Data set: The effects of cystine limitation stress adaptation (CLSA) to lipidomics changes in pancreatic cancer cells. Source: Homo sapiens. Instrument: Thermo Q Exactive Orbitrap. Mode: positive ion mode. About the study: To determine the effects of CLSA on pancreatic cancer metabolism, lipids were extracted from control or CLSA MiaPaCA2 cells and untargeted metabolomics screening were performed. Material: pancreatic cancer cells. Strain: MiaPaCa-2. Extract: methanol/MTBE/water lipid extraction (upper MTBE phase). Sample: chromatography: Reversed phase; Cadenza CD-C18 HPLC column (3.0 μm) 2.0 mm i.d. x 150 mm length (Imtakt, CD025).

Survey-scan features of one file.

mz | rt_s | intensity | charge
318.1549 | 705 | 3.6e5 | -
362.2538 | 707 | 4.2e6 | -
420.2594 | 707 | 3.2e6 | 1
434.2751 | 707 | 3.0e6 | -
492.3172 | 707 | 2.0e6 | 1
322.2225 | 707 | 1.2e6 | -
494.2966 | 707 | 1.1e6 | -
432.2596 | 707 | 9.8e5 | -
480.3174 | 707 | 9.3e5 | -
408.2961 | 707 | 8.7e5 | -
492.2809 | 707 | 8.1e5 | -
376.1969 | 707 | 7.0e5 | -
283.1154 | 707 | 5.6e5 | -
466.3015 | 707 | 5.1e5 | -
295.1155 | 707 | 4.5e5 | -
289.2204 | 707 | 4.4e5 | -
294.1917 | 707 | 4.3e5 | -
566.3178 | 707 | 4.2e5 | -
385.1834 | 707 | 4.0e5 | -
507.3359 | 707 | 3.8e5 | -
564.3746 | 707 | 3.6e5 | -
229.1436 | 707 | 3.6e5 | -
290.1600 | 709 | 2.7e6 | -
320.2069 | 709 | 2.7e6 | -
306.1912 | 709 | 2.4e6 | -
460.4364 | 709 | 2.1e6 | -
332.2069 | 709 | 1.9e6 | -
407.2837 | 709 | 1.4e6 | -
406.2438 | 709 | 1.2e6 | -
450.2702 | 709 | 1.2e6 | -
266.1599 | 709 | 1.1e6 | -
434.2388 | 709 | 9.8e5 | -
487.2154 | 709 | 9.6e5 | -
276.1807 | 709 | 9.5e5 | -
448.2546 | 709 | 9.2e5 | -
550.3589 | 709 | 8.8e5 | -
410.2387 | 709 | 8.4e5 | -
374.2175 | 709 | 8.0e5 | -
390.2125 | 709 | 7.8e5 | -
352.1967 | 709 | 7.8e5 | -
402.3580 | 709 | 7.7e5 | -
438.2701 | 709 | 7.1e5 | -
526.2863 | 709 | 6.5e5 | -
464.2494 | 709 | 6.4e5 | -
471.2206 | 709 | 6.4e5 | -
420.2230 | 709 | 6.4e5 | -
520.3123 | 709 | 6.1e5 | -
338.2175 | 709 | 6.0e5 | -
308.1705 | 709 | 6.0e5 | -
168.1384 | 709 | 5.3e5 | -
306.1549 | 709 | 5.2e5 | -
449.2843 | 709 | 4.9e5 | -
141.0911 | 709 | 4.9e5 | -
479.3045 | 709 | 4.7e5 | -
546.3642 | 709 | 4.6e5 | -
524.3070 | 709 | 4.3e5 | -
450.2339 | 709 | 4.3e5 | -
378.3004 | 709 | 4.2e5 | -
608.3644 | 709 | 4.1e5 | -
494.2597 | 709 | 4.0e5 | -
472.2909 | 709 | 3.9e5 | -
437.2941 | 709 | 3.5e5 | -
397.2718 | 712 | 5.2e6 | 1
278.1600 | 712 | 2.9e6 | -
341.3048 | 712 | 2.8e6 | -
392.2281 | 712 | 2.7e6 | 1
336.2017 | 712 | 2.6e6 | 1
781.6320 | 712 | 2.2e6 | -
408.2232 | 712 | 1.8e6 | -
452.2494 | 712 | 1.8e6 | 1
380.2281 | 712 | 1.6e6 | 1
379.2159 | 712 | 1.4e6 | -
234.1337 | 712 | 1.3e6 | -
335.1896 | 712 | 1.2e6 | -
364.1967 | 712 | 1.1e6 | -
324.2019 | 712 | 1.0e6 | -
413.1783 | 712 | 9.8e5 | -
508.3123 | 712 | 9.1e5 | -
420.3324 | 712 | 8.3e5 | -
394.2439 | 712 | 8.1e5 | -
490.3015 | 712 | 8.1e5 | -
396.2232 | 712 | 8.0e5 | -
183.1018 | 712 | 7.7e5 | -
360.2018 | 712 | 7.6e5 | -
369.1526 | 712 | 7.6e5 | -
506.2965 | 712 | 7.6e5 | -
319.1947 | 712 | 7.4e5 | -
339.1416 | 712 | 7.0e5 | -
466.2651 | 712 | 7.0e5 | -
415.1941 | 712 | 6.8e5 | -
510.2913 | 712 | 6.8e5 | -
482.2601 | 712 | 6.7e5 | -
405.3008 | 712 | 6.5e5 | -
255.1592 | 712 | 6.5e5 | -
534.3640 | 712 | 6.4e5 | -
218.1389 | 712 | 6.2e5 | -
346.1863 | 712 | 6.2e5 | -
350.1811 | 712 | 6.1e5 | -
271.1540 | 712 | 6.0e5 | -
454.2651 | 712 | 6.0e5 | -
361.2416 | 712 | 5.8e5 | -
338.1810 | 712 | 5.6e5 | -
422.2386 | 712 | 5.3e5 | -
187.0967 | 712 | 5.0e5 | -
522.2914 | 712 | 4.9e5 | -
437.2577 | 712 | 4.7e5 | -
357.1522 | 712 | 4.5e5 | -
446.2389 | 712 | 4.5e5 | -
383.1678 | 712 | 4.2e5 | -
353.1571 | 712 | 4.1e5 | -
376.2332 | 715 | 3.2e6 | -
363.2531 | 715 | 2.7e6 | -
320.1704 | 715 | 7.7e5 | -
534.3280 | 715 | 7.4e5 | -
280.1756 | 715 | 6.2e5 | -
341.1573 | 715 | 5.2e5 | -
508.2758 | 715 | 5.1e5 | -
273.1696 | 715 | 5.0e5 | -
269.0996 | 715 | 5.0e5 | -
478.2652 | 715 | 4.8e5 | -
457.2047 | 715 | 4.3e5 | -
606.3487 | 715 | 4.1e5 | -
488.2858 | 715 | 3.8e5 | -
327.1417 | 718 | 4.9e5 | -
231.1227 | 718 | 3.5e5 | -
329.0053 | 720 | 6.8e5 | -
305.2152 | 720 | 3.8e5 | -
237.1698 | 720 | 3.7e5 | -
393.2904 | 720 | 3.3e5 | -
594.3848 | 723 | 5.4e5 | -
442.3165 | 723 | 3.7e5 | -
460.3272 | 725 | 1.0e6 | -
425.4467 | 725 | 4.9e5 | -
338.3417 | 728 | 1.5e6 | 1
604.4006 | 728 | 1.1e6 | -
688.4936 | 728 | 9.8e5 | -
439.4624 | 728 | 7.0e5 | -
179.1068 | 728 | 3.7e5 | -
522.3642 | 728 | 3.5e5 | -
274.1650 | 730 | 1.2e6 | -
321.2103 | 730 | 3.9e5 | -
390.2852 | 733 | 3.3e6 | -
346.2589 | 733 | 2.4e6 | -
622.3797 | 733 | 4.0e5 | -
197.1174 | 733 | 3.3e5 | -
332.2432 | 734 | 2.2e6 | -
433.2995 | 734 | 7.4e5 | -
318.2640 | 734 | 6.4e5 | -
478.3378 | 734 | 5.2e5 | -
422.3117 | 734 | 4.5e5 | -
606.3848 | 734 | 3.4e5 | -
290.2327 | 737 | 5.8e5 | -
331.2311 | 737 | 4.9e5 | -
230.1388 | 737 | 3.9e5 | -
190.1075 | 737 | 3.5e5 | -
428.2646 | 737 | 3.4e5 | -
258.1337 | 738 | 3.5e5 | -
340.2483 | 738 | 3.3e5 | -
516.3169 | 738 | 3.3e5 | -
363.2212 | 741 | 9.6e5 | -
286.2015 | 741 | 5.7e5 | -
264.1443 | 741 | 3.9e5 | -
400.2331 | 741 | 3.6e5 | -
216.1232 | 741 | 3.5e5 | -
354.3367 | 742 | 6.6e5 | -
458.3115 | 742 | 6.5e5 | -
564.3381 | 742 | 4.6e5 | -
505.3567 | 742 | 3.8e5 | -
402.2853 | 744 | 3.1e6 | -
366.2488 | 744 | 7.4e5 | -
334.2588 | 744 | 6.5e5 | -
364.2569 | 744 | 6.4e5 | -
178.1591 | 744 | 4.9e5 | -
333.2467 | 744 | 4.9e5 | -
388.3059 | 744 | 4.8e5 | -
223.2170 | 744 | 4.8e5 | -
333.2102 | 744 | 3.4e5 | -
432.2959 | 746 | 2.8e6 | -
388.2696 | 746 | 2.8e6 | -
369.3055 | 746 | 9.0e5 | -
386.2902 | 746 | 7.5e5 | -
737.6040 | 746 | 6.2e5 | -
683.3127 | 746 | 5.1e5 | -
578.3900 | 746 | 5.0e5 | -
442.2801 | 746 | 3.4e5 | -
291.1634 | 746 | 3.4e5 | -
767.4071 | 746 | 3.3e5 | -
494.3331 | 749 | 5.9e5 | -
227.2483 | 749 | 4.9e5 | -
347.2623 | 749 | 4.8e5 | -
444.3323 | 749 | 4.4e5 | -
500.3222 | 749 | 3.3e5 | -
403.3573 | 752 | 2.0e6 | 1
536.4081 | 753 | 2.6e6 | 1
504.4781 | 753 | 1.7e6 | 1
476.4465 | 753 | 5.3e5 | -
356.2433 | 755 | 1.3e6 | -
372.2383 | 755 | 9.1e5 | -
174.1126 | 755 | 3.7e5 | -
790.5596 | 755 | 3.6e5 | -
